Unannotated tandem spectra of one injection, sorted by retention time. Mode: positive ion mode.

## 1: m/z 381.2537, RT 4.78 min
[381.2542, 100] [321.1743, 20] [91.0239, 8] [147.0932, 6] [322.1687, 5] [339.1842, 5] [157.0781, 4] [365.3170, 4] [221.0984, 4] [79.0223, 4]

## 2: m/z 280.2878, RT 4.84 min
[280.2884, 100] [95.0566, 30] [81.0380, 17] [156.1539, 13] [83.0540, 6] [79.0224, 6] [109.0728, 6] [112.0838, 4] [147.0950, 4] [91.0232, 4]
[107.0579, 4]

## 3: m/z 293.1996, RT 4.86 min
[293.1992, 100] [151.0896, 13] [107.0589, 9] [121.0380, 7] [95.0554, 7] [81.0388, 6] [165.1054, 6] [95.0204, 6] [177.1082, 5] [131.0628, 4]
[107.0213, 4] [121.0746, 4] [164.0995, 3] [119.0594, 3] [163.0898, 3] [291.1769, 3] [91.0234, 3] [152.0916, 3] [109.0356, 3] [109.0747, 3]
[93.0399, 3] [105.0437, 3]

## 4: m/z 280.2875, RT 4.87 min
[280.2873, 100] [156.1534, 15] [95.0565, 12] [81.0378, 8] [67.0211, 5] [131.0593, 4] [83.0534, 4] [112.0851, 4] [121.0738, 4] [129.0430, 3]
[135.0903, 3] [203.0670, 3] [69.0374, 3]

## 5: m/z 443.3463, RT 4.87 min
[443.3455, 100] [133.0780, 27] [173.0758, 27] [425.3335, 27] [184.0555, 26] [145.0789, 25] [107.0576, 23] [119.0599, 23] [137.1085, 21] [161.1123, 20]
[109.0745, 19] [159.0949, 19] [197.1132, 19] [147.0945, 19] [211.1292, 19] [105.0428, 18] [131.0600, 17] [191.0910, 17] [157.0802, 17] [83.0549, 16]
[215.1278, 16] [81.0378, 16]

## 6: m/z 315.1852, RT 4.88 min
[187.0928, 100] [213.1108, 17] [171.0598, 16] [199.0937, 15] [188.0965, 12] [315.1852, 10] [147.0578, 10] [157.0431, 9] [227.1269, 9] [145.0415, 7]
[131.0611, 6] [209.1159, 6] [173.0762, 4] [269.1769, 4] [129.0454, 3] [117.0435, 3]

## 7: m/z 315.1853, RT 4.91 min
[187.0926, 100] [199.0939, 15] [213.1106, 15] [171.0599, 14] [188.0960, 12] [315.1846, 12] [145.0418, 10] [157.0431, 8] [227.1280, 8] [147.0578, 8]
[209.1156, 6] [131.0605, 6] [269.1769, 5] [173.0759, 5] [117.0433, 3]

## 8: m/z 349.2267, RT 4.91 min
[349.2262, 100] [347.2080, 35] [184.0565, 7] [143.0606, 6] [329.2008, 5]

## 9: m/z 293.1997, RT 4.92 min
[293.1991, 100] [93.0399, 22] [95.0206, 19] [79.0228, 16] [151.0910, 16] [147.0956, 14] [117.0442, 14] [95.0558, 13] [107.0584, 11] [119.0598, 11]
[91.0249, 10] [249.1684, 10] [121.0748, 8] [105.0428, 7] [107.0204, 7] [159.0916, 7] [131.0609, 7] [133.0780, 7] [161.1110, 6] [165.1048, 6]
[164.0956, 6] [109.0728, 5]

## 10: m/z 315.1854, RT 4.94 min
[187.0926, 100] [199.0935, 21] [213.1114, 17] [188.0965, 14] [171.0599, 13] [157.0423, 10] [145.0416, 10] [147.0574, 9] [227.1268, 9] [315.1831, 8]
[109.0732, 7] [131.0612, 7] [209.1169, 5] [147.0938, 5] [189.1080, 5] [271.1925, 4] [117.0436, 4] [269.1772, 4] [171.0975, 4] [129.0453, 4]
[149.0732, 4] [159.0945, 3]

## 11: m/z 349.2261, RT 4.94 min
[349.2266, 100] [347.2094, 22] [133.0772, 9] [147.0955, 5] [184.0542, 5]

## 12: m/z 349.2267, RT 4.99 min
[349.2266, 100] [347.2104, 39] [221.0971, 34] [93.0422, 10] [235.1152, 9] [107.0537, 6] [135.0927, 5] [147.0929, 5] [119.0570, 5]

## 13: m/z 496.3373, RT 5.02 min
[184.0543, 100] [104.0793, 22] [496.3370, 19] [493.3244, 6] [86.0661, 6] [124.9744, 5] [494.3326, 5] [478.3289, 4] [185.0565, 4]

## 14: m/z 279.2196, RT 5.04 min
[95.0565, 100] [81.0386, 92] [67.0210, 45] [109.0744, 34] [93.0407, 22] [131.0612, 20] [121.0756, 19] [79.0229, 18] [107.0572, 18] [149.1088, 16]
[123.0907, 14] [119.0591, 13] [133.0776, 10] [145.0798, 10] [105.0410, 10] [135.0930, 9] [149.0729, 9] [173.1127, 9] [91.0267, 9] [117.0432, 8]
[82.0425, 7] [159.0948, 7]

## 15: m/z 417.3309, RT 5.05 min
[399.3196, 100] [417.3296, 67] [175.0920, 61] [269.1754, 46] [157.0794, 34] [381.3071, 34] [287.1894, 33] [109.0744, 32] [400.3235, 29] [159.0944, 28]
[149.1092, 25] [191.0878, 24] [107.0583, 24] [199.1289, 23] [147.0941, 22] [135.0932, 21] [161.0757, 21] [95.0558, 21] [81.0391, 18] [121.0751, 18]
[382.3124, 18] [227.1294, 18]

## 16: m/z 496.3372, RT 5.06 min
[184.0538, 100] [104.0788, 25] [496.3369, 11] [124.9743, 8] [185.0571, 7] [493.3238, 6] [313.2646, 5] [86.0659, 5] [494.3313, 4] [478.3236, 4]

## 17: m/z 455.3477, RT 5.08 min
[203.1616, 100] [189.1443, 94] [201.1449, 77] [163.1269, 65] [133.0771, 62] [161.1115, 50] [119.0593, 48] [147.0935, 46] [121.0755, 43] [149.1090, 42]
[215.1613, 40] [135.0923, 40] [187.1296, 35] [107.0575, 35] [175.1279, 34] [191.1610, 33] [145.0780, 33] [95.0562, 32] [109.0741, 32] [177.1428, 30]
[159.0946, 30] [409.3393, 25]

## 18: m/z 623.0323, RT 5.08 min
[623.0317, 100] [540.0040, 93] [477.9856, 32] [558.0145, 32] [393.9634, 22] [475.9897, 18] [455.9820, 15] [413.9697, 13] [415.9661, 11] [541.0067, 10]
[331.9447, 9] [289.9321, 7] [351.9502, 6] [457.9781, 6] [353.9462, 4] [290.9172, 4] [621.4197, 4] [269.9227, 4] [559.0156, 4] [373.9559, 4]
[333.9393, 4]

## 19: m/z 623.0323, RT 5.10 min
[623.0320, 100] [540.0034, 79] [477.9853, 33] [558.0168, 28] [475.9905, 18] [455.9820, 17] [393.9642, 17] [415.9675, 12] [413.9713, 11] [541.0049, 10]
[331.9437, 9] [457.9807, 6] [351.9495, 6] [289.9319, 5] [395.9594, 4] [333.9415, 4] [478.9823, 4] [291.9275, 4]

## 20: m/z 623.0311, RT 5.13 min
[623.0325, 100] [540.0047, 99] [477.9858, 37] [558.0156, 33] [475.9909, 21] [455.9830, 18] [393.9634, 17] [413.9710, 13] [415.9676, 12] [541.0073, 11]
[331.9444, 10] [351.9493, 7] [457.9785, 6] [289.9299, 6] [269.9254, 5] [395.9605, 4] [353.9471, 4]

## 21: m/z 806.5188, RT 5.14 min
[806.5195, 100] [184.0539, 5] [349.2255, 5] [317.1972, 4] [483.3064, 4] [335.2090, 3] [479.2716, 2] [803.4606, 2] [207.0816, 2] [471.3372, 1]
[511.3022, 1] [481.2860, 1] [350.2277, 1] [804.4711, 1] [277.2031, 1] [351.1723, 1] [778.5259, 1] [247.1171, 1] [472.3398, 1] [803.5213, 1]
[495.3364, 1] [337.2245, 1]

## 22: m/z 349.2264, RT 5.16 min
[349.2257, 100] [195.0792, 12] [302.1651, 4] [347.2501, 3] [255.1354, 3]

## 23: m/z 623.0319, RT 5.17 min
[623.0318, 100] [540.0048, 95] [477.9855, 36] [558.0146, 32] [475.9901, 23] [393.9659, 23] [455.9824, 19] [415.9651, 15] [413.9716, 14] [541.0077, 10]
[351.9513, 9] [331.9447, 8] [289.9329, 6] [457.9790, 5] [373.9555, 4] [290.9156, 4] [269.9232, 4]

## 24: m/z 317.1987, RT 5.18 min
[317.1987, 100] [225.1443, 24] [107.0569, 20] [147.0940, 19] [133.0768, 17] [105.0425, 14] [145.0775, 14] [95.0560, 14] [185.1119, 11] [173.1110, 10]
[171.0930, 10] [147.0581, 10] [243.1948, 10] [149.0706, 9] [109.0730, 9] [119.0620, 9] [131.0615, 9] [91.0263, 8] [175.0894, 8] [199.1282, 8]
[315.1477, 8] [121.0770, 8]

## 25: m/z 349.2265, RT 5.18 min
[349.2257, 100] [195.0802, 13] [293.1223, 3]

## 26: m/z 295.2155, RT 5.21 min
[151.0897, 100] [133.0770, 66] [105.0424, 62] [81.0023, 61] [165.1069, 55] [95.0195, 51] [107.0577, 48] [95.0564, 47] [91.0243, 46] [109.0371, 41]
[161.1115, 38] [119.0584, 37] [81.0376, 36] [109.0752, 33] [79.0225, 32] [93.0402, 32] [277.2020, 31] [147.0938, 25] [121.0751, 24] [131.0618, 23]
[179.1237, 22] [145.0774, 18]

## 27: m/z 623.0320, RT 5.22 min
[623.0317, 100] [540.0042, 80] [477.9853, 30] [558.0151, 26] [475.9898, 16] [393.9648, 15] [455.9830, 15] [331.9429, 11] [415.9671, 10] [541.0077, 10]
[413.9717, 9] [351.9505, 6] [457.9787, 5] [289.9320, 5] [353.9482, 4] [395.9603, 3]

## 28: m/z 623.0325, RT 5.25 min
[623.0323, 100] [540.0042, 88] [477.9859, 36] [558.0148, 31] [393.9657, 18] [455.9820, 16] [475.9903, 16] [413.9702, 12] [415.9678, 12] [541.0062, 11]
[331.9448, 10] [321.2308, 8] [351.9533, 7] [289.9312, 5] [457.9825, 5] [269.9244, 4] [395.9602, 4] [322.2354, 4] [290.9167, 4] [287.9378, 4]
[478.9822, 4]

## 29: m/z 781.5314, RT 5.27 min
[781.5320, 100] [321.2304, 3] [481.2905, 3] [483.3032, 2] [317.1964, 1] [184.0525, 1] [779.4793, 1] [465.2942, 1] [484.3073, 1] [322.2326, 1]
[482.2936, 1] [482.3210, 1] [778.4421, 1] [485.3102, 1] [349.2247, 1]

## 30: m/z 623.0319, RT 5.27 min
[623.0316, 100] [540.0038, 86] [477.9847, 33] [558.0148, 25] [393.9636, 19] [475.9896, 17] [455.9827, 17] [413.9712, 11] [331.9446, 11] [415.9676, 11]
[541.0063, 9] [351.9523, 8] [321.2302, 8] [289.9310, 7] [457.9788, 6] [322.2350, 4] [287.9371, 4] [329.9467, 4]

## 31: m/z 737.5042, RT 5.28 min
[737.5046, 100] [184.0540, 2] [735.4652, 1] [437.1873, 1] [133.0615, 1]

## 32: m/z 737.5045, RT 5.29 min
[737.5048, 100] [184.0539, 2] [735.4691, 1] [437.1881, 1] [207.0826, 1]

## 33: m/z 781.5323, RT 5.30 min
[781.5313, 100] [321.2297, 4] [483.3042, 2] [465.2934, 2] [184.0550, 2] [481.2941, 2] [467.3041, 1] [322.2363, 1] [779.4924, 1] [466.3000, 1]
[778.4846, 1] [484.3067, 1] [763.5093, 1] [319.2133, 1] [482.3085, 1]

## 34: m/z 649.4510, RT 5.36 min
[649.4508, 100] [337.2262, 16] [207.0806, 14] [184.0548, 11] [177.1050, 4] [338.2284, 3] [647.4485, 3] [331.1798, 2] [319.2129, 2] [647.3742, 2]
[357.2990, 2] [353.1930, 2] [335.2091, 2] [371.1986, 2] [332.1855, 1] [351.2466, 1] [253.1776, 1] [208.0831, 1] [317.2072, 1] [333.1962, 1]
[320.2182, 1] [315.1852, 1]

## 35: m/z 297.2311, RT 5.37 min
[183.1185, 100] [95.0566, 31] [169.1385, 29] [109.0734, 20] [251.2231, 17] [153.1046, 16] [81.0380, 15] [93.0400, 11] [107.0572, 10] [135.0925, 10]
[79.0226, 9] [121.0766, 8] [113.0338, 7] [83.0542, 7] [184.1209, 6] [67.0213, 6] [141.1040, 6] [69.0362, 6] [97.0720, 4] [131.0615, 4]
[145.0785, 4] [83.0191, 4]

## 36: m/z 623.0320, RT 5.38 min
[623.0307, 100] [540.0039, 85] [477.9860, 32] [558.0165, 28] [393.9644, 19] [475.9882, 19] [455.9831, 18] [331.9433, 12] [413.9710, 12] [415.9657, 12]
[541.0084, 8] [289.9312, 7] [351.9518, 6] [457.9807, 5] [373.9576, 5] [291.9273, 5] [478.9888, 4] [290.9176, 4]

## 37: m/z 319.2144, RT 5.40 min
[319.2148, 100] [317.1955, 10] [107.0567, 8] [149.0741, 7] [213.1153, 5]

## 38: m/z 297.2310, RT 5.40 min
[183.1188, 100] [95.0565, 40] [135.0925, 24] [153.1050, 24] [169.1383, 22] [93.0405, 21] [109.0745, 18] [121.0760, 15] [184.1216, 15] [81.0388, 14]
[251.2216, 13] [83.0536, 13] [107.0588, 12] [67.0214, 8] [131.0609, 7] [145.0784, 7] [123.0911, 7] [79.0230, 6] [69.0364, 6] [113.0333, 6]
[91.0246, 5] [149.1092, 5]

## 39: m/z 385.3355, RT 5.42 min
[268.2867, 100] [310.2993, 69] [292.2884, 33] [385.3352, 24] [311.2989, 23] [269.2902, 18] [109.0736, 15] [103.0220, 15] [95.0565, 13] [97.0362, 12]
[97.0730, 11] [83.0546, 10] [149.1099, 10] [282.3033, 8] [293.2762, 8] [123.0914, 8] [101.0426, 8] [81.0382, 8] [111.0893, 7] [121.0754, 6]
[85.0086, 6] [135.0922, 6]

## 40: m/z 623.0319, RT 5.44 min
[623.0315, 100] [540.0043, 79] [477.9848, 33] [558.0156, 31] [393.9635, 21] [475.9897, 19] [455.9838, 16] [413.9692, 13] [415.9672, 12] [541.0093, 10]
[331.9458, 10] [351.9510, 8] [289.9318, 6] [457.9796, 5] [269.9252, 5] [478.9850, 4] [353.9479, 4]

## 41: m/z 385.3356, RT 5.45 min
[268.2868, 100] [310.2997, 54] [292.2881, 27] [311.2986, 23] [269.2903, 20] [385.3341, 17] [97.0359, 14] [97.0716, 10] [95.0565, 10] [149.1100, 9]
[109.0737, 9] [83.0544, 9] [103.0222, 8] [293.2813, 7] [121.0750, 7] [107.0576, 7] [282.3046, 6] [93.0399, 6] [96.0518, 6] [111.0903, 5]
[135.0928, 5] [123.0919, 5]

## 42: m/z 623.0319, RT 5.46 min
[623.0317, 100] [540.0037, 89] [477.9858, 33] [558.0149, 29] [393.9638, 19] [475.9905, 19] [455.9828, 16] [413.9714, 15] [415.9671, 14] [331.9445, 10]
[541.0057, 9] [289.9325, 6] [351.9517, 6] [457.9786, 6] [353.9482, 5] [478.9819, 5] [333.9403, 4] [373.9570, 4]

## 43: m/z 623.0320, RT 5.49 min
[623.0314, 100] [540.0040, 81] [477.9856, 31] [558.0151, 28] [393.9630, 17] [475.9898, 17] [455.9830, 15] [415.9657, 13] [413.9697, 11] [331.9448, 10]
[541.0067, 8] [351.9505, 8] [289.9304, 6] [457.9773, 6] [353.9466, 4] [287.9354, 4] [329.9493, 4]

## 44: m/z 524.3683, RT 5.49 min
[184.0540, 100] [104.0794, 23] [524.3690, 19] [124.9744, 8] [506.3543, 7] [185.0577, 7] [341.2951, 6] [245.1242, 5] [86.0656, 5] [227.1118, 4]
[337.2651, 4] [258.0976, 4]

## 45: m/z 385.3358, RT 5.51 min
[268.2866, 100] [310.2996, 55] [292.2883, 31] [385.3346, 23] [311.2998, 21] [269.2904, 18] [95.0564, 12] [103.0226, 10] [149.1097, 10] [97.0357, 10]
[293.2765, 10] [109.0736, 9] [97.0720, 9] [83.0548, 8] [96.0518, 7] [282.3024, 6] [121.0749, 6] [123.0912, 6] [111.0906, 6] [135.0924, 5]
[107.0571, 4] [81.0377, 4]

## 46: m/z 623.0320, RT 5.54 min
[623.0317, 100] [540.0047, 87] [477.9861, 31] [558.0154, 28] [475.9902, 20] [393.9645, 19] [455.9840, 15] [415.9664, 11] [331.9439, 11] [413.9719, 11]
[541.0065, 10] [351.9515, 8] [457.9779, 6] [353.9477, 5] [289.9310, 5] [373.9569, 4] [290.9154, 4]

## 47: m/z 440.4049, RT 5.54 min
[340.3118, 100] [283.2507, 66] [440.4028, 48] [341.3167, 27] [300.2784, 16] [284.2564, 12] [102.0633, 10] [123.0912, 6] [109.0731, 4] [95.0555, 4]
[133.0771, 4] [175.0912, 4] [121.0734, 4] [161.1094, 3] [145.0775, 3] [107.0572, 3] [157.0806, 3] [342.3193, 3]

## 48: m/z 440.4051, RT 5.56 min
[340.3118, 100] [283.2516, 74] [440.4045, 44] [341.3155, 26] [284.2541, 18] [300.2796, 16] [102.0636, 15] [123.0909, 6] [95.0562, 6] [135.0928, 5]
[121.0748, 4] [301.2794, 4] [81.0377, 4] [85.0343, 4] [145.0787, 4] [147.0928, 4] [107.0574, 4] [133.0771, 4] [84.0495, 4] [119.0589, 4]
[109.0732, 4] [163.1271, 3]

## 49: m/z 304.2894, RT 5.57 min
[304.2892, 100] [80.0183, 22] [202.0913, 2] [105.0404, 2] [191.0845, 2]

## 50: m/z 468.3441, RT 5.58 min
[468.3499, 100] [189.1449, 56] [147.0941, 48] [109.0747, 41] [465.2923, 41] [95.0546, 40] [466.2982, 38] [465.3193, 37] [149.1087, 36] [294.3034, 35]
[135.0937, 35] [203.1623, 32] [184.0532, 32] [175.1282, 30] [111.0536, 30] [191.1618, 28] [107.0587, 28] [187.1292, 24] [137.0724, 23] [163.1273, 23]
[161.1124, 23] [209.1337, 23]

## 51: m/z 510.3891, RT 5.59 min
[104.0789, 100] [184.0540, 74] [510.3885, 52] [124.9746, 22] [86.0667, 13] [105.0822, 7] [185.0578, 6] [166.0439, 5] [507.3066, 3] [283.2485, 3]

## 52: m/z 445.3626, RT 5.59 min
[445.3643, 100] [427.3503, 53] [443.3308, 52] [159.0960, 39] [147.0924, 29] [175.0909, 27] [107.0578, 26] [109.0739, 24] [149.1105, 24] [121.0741, 24]
[409.3374, 23] [175.1284, 23] [93.0417, 22] [133.0766, 22] [173.0762, 21] [191.0870, 21] [95.0561, 20] [135.0922, 20] [428.3554, 20] [145.0794, 19]
[287.1882, 18] [269.1792, 17]

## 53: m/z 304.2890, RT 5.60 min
[304.2885, 100] [80.0181, 20] [302.2874, 4] [147.0923, 2] [109.0371, 1]

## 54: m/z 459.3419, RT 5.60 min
[399.2828, 100] [400.2856, 36] [444.3786, 24] [459.3432, 24] [135.0930, 18] [409.3400, 18] [426.3674, 15] [147.0931, 15] [109.0747, 14] [161.0741, 14]
[175.0914, 14] [159.0949, 13] [145.0791, 12] [131.0621, 11] [133.0779, 11] [121.0755, 11] [107.0577, 11] [456.3551, 10] [161.1105, 9] [147.0564, 9]
[157.0790, 9] [213.1497, 9]

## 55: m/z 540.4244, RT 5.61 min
[340.3118, 100] [283.2512, 35] [540.4236, 26] [341.3154, 22] [123.0910, 16] [102.0636, 10] [284.2546, 9] [366.3279, 7]

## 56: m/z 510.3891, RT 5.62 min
[104.0794, 100] [184.0543, 71] [510.3886, 63] [105.0825, 10] [124.9740, 10] [86.0663, 10] [507.3110, 10] [166.0428, 6] [109.0739, 5] [508.3125, 5]
[95.0558, 5] [283.2485, 4] [467.3059, 4] [107.0566, 3] [507.4193, 3] [467.3438, 3]

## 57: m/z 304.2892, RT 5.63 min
[304.2885, 100] [131.0241, 19] [203.0525, 18] [221.0642, 15] [80.0185, 15] [175.0566, 6] [105.0433, 6] [103.0264, 5] [147.0559, 4] [185.0393, 4]
[81.0219, 4] [95.0196, 3] [163.0171, 3] [117.0440, 3] [119.0597, 3] [135.0569, 3] [121.0742, 2]

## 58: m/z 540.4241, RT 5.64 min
[340.3119, 100] [283.2510, 35] [341.3161, 21] [540.4247, 18] [123.0913, 14] [102.0633, 10] [284.2549, 7] [366.3283, 5] [342.3186, 4]

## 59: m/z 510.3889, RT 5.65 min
[104.0789, 100] [184.0537, 89] [510.3898, 58] [124.9736, 17] [507.3094, 11] [86.0660, 11] [189.1449, 10] [467.3447, 8] [105.0828, 7] [283.2518, 6]
[166.0418, 6] [185.0591, 6] [508.3110, 5] [175.1319, 4] [109.0727, 4] [235.1524, 4] [173.1115, 3] [271.1975, 3]

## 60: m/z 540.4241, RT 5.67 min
[340.3118, 100] [283.2513, 33] [540.4233, 23] [341.3163, 21] [123.0911, 15] [102.0634, 9] [284.2543, 8] [366.3288, 4] [184.0541, 3]

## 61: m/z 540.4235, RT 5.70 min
[340.3117, 100] [341.3158, 32] [283.2509, 31] [540.4240, 29] [102.0628, 12] [123.0925, 10] [184.0566, 10] [439.2780, 9] [497.2758, 7] [499.3337, 7]
[366.3268, 7] [256.2491, 6] [83.0564, 6] [537.3657, 5] [524.3969, 5] [440.2822, 5] [311.2823, 5] [109.0729, 4] [135.0915, 4] [481.3671, 4]
[177.1440, 4] [124.0943, 4]

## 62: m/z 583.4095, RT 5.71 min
[583.4087, 100] [184.0538, 6] [163.0291, 5] [164.0126, 4] [566.3845, 4] [558.0126, 4] [581.3315, 3] [81.0394, 2] [483.3648, 2] [95.0539, 2]
[193.1034, 2] [171.0963, 2] [235.1600, 2] [580.3583, 2] [580.4136, 2] [91.0247, 2] [147.0954, 2] [179.0509, 2] [301.2086, 2] [581.2500, 2]
[227.1156, 2] [93.0406, 2]

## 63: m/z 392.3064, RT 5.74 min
[262.1650, 100] [263.1689, 25] [157.0813, 15] [171.0954, 12] [211.1312, 9] [173.1108, 8] [143.0609, 8] [145.0775, 7] [199.1338, 7] [250.1524, 7]
[178.1016, 7] [390.3044, 6] [209.1150, 6] [375.2966, 6] [109.0733, 6] [159.0951, 5] [223.1274, 5] [237.1469, 5] [267.1664, 5] [197.1153, 5]
[150.0673, 5] [82.0422, 5]

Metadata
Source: Trachymyrmex septentrionalis and its fungal garden
Acquired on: impact HD
Extract: dichloromethane:methanol 2:1
Latitude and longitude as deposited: 39.72 N, 74.69 W
Chamber: top
Material: fungus garden
Title: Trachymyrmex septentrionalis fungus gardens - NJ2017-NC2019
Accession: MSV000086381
